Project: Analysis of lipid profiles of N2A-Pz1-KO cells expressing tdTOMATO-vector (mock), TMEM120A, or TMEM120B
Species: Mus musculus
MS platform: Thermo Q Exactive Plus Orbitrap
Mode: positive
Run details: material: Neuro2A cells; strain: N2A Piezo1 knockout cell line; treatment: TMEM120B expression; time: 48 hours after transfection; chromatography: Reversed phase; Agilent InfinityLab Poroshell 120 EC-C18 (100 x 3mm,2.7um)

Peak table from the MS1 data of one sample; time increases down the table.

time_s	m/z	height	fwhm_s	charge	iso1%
769	568.859	1.0e5	7	-	-
769	805.641	9.4e4	10	-	-
769	837.638	8.3e4	7	-	-
769	668.523	7.6e4	4	-	-
769	808.604	7.5e4	5	-	-
769	692.617	2.2e5	13	-	-
769	520.399	1.6e5	10	-	-
769	698.555	1.2e5	16	1	57
769	897.584	1.1e5	8	-	-
769	526.409	7.6e4	7	-	-
770	776.295	3.0e5	10	-	-
770	469.364	2.7e5	12	1	27
770	551.327	1.7e5	11	1	40
770	829.581	1.6e5	9	1	49
770	764.506	1.1e5	21	-	-
770	490.461	6.9e4	6	-	-
770	739.649	6.8e4	5	-	-
770	492.440	5.4e5	10	1	36
770	911.602	3.6e5	15	1	30
770	508.472	2.4e5	11	-	-
770	791.625	1.2e5	13	-	-
770	850.652	1.2e5	12	1	57
770	765.535	1.1e5	16	-	-
770	719.568	8.7e4	11	-	-
770	653.451	7.5e4	9	-	-
770	933.623	7.4e4	9	-	-
771	764.578	6.0e5	13	-	-
771	794.552	5.5e5	16	1	39
771	534.487	1.6e5	9	-	-
771	800.591	8.6e4	8	-	-
771	330.336	7.9e4	12	-	-
771	366.372	5.6e5	12	-	-
771	890.573	2.2e5	20	-	-
771	891.299	1.7e5	24	-	-
771	717.924	1.5e5	7	2	61
771	908.601	9.8e4	5	-	-
771	715.508	8.4e4	4	-	-
771	490.336	8.1e4	3	-	-
771	402.357	7.8e4	14	-	-
772	883.598	3.2e5	13	-	-
772	704.237	2.6e5	8	1	33
772	836.636	1.8e5	10	-	-
772	697.928	1.3e5	2	-	-
772	988.683	9.8e4	10	-	-
772	777.298	9.4e4	11	-	-
772	743.540	9.0e4	21	-	-
772	509.492	7.9e4	11	-	-
772	367.267	7.9e4	8	-	-
772	931.526	1.6e5	13	-	-
772	652.537	1.1e5	12	-	-
772	876.667	8.2e4	5	-	-
772	544.472	7.0e4	5	-	-
773	833.572	2.7e5	19	-	-
773	411.430	1.0e5	11	-	-
773	431.261	7.6e4	9	-	-
773	650.476	7.6e4	6	-	-
773	342.307	7.4e4	9	-	-
773	478.424	7.3e4	5	-	-
773	444.440	7.1e4	15	-	-
773	432.404	1.5e5	8	-	-
773	367.375	1.5e5	13	-	-
773	714.504	9.9e4	18	-	-
773	751.547	9.9e4	6	-	-
774	555.444	5.7e5	10	1	20
774	752.579	1.2e5	8	-	-
774	721.264	1.0e5	11	-	-
774	595.576	7.8e4	5	-	-
774	536.612	7.8e4	9	-	-
775	832.569	5.1e5	18	-	-
775	662.474	1.8e5	11	-	-
775	588.482	1.8e5	11	-	-
775	686.553	1.6e5	18	-	-
775	340.320	1.2e5	10	-	-
775	840.594	8.4e4	26	-	-
775	415.377	8.1e4	10	-	-
775	409.236	7.3e4	13	-	-
775	444.404	4.8e5	13	-	-
775	412.414	1.7e5	11	-	-
775	974.667	8.3e4	8	-	-
775	509.475	7.7e4	11	-	-
776	858.524	5.8e5	12	-	-
776	638.607	3.4e5	10	1	44
776	708.438	1.6e5	12	-	-
776	875.563	1.2e5	17	-	-
776	462.146	9.8e4	8	-	-
776	648.540	8.0e4	7	-	-
776	817.641	7.5e4	10	-	-
776	810.526	4.8e5	32	-	-
776	605.394	4.6e5	9	2	74
776	341.304	2.8e5	17	-	-
776	734.568	2.5e5	15	-	-
776	736.584	2.4e5	8	1	53
776	615.534	1.8e5	10	1	44
776	918.685	1.5e5	12	1	67
776	563.539	1.5e5	15	-	-
776	622.479	1.1e5	12	-	-
776	529.501	8.9e4	10	-	-
776	775.283	7.8e4	10	-	-
776	500.466	7.7e4	12	-	-
776	663.478	7.6e4	9	-	-
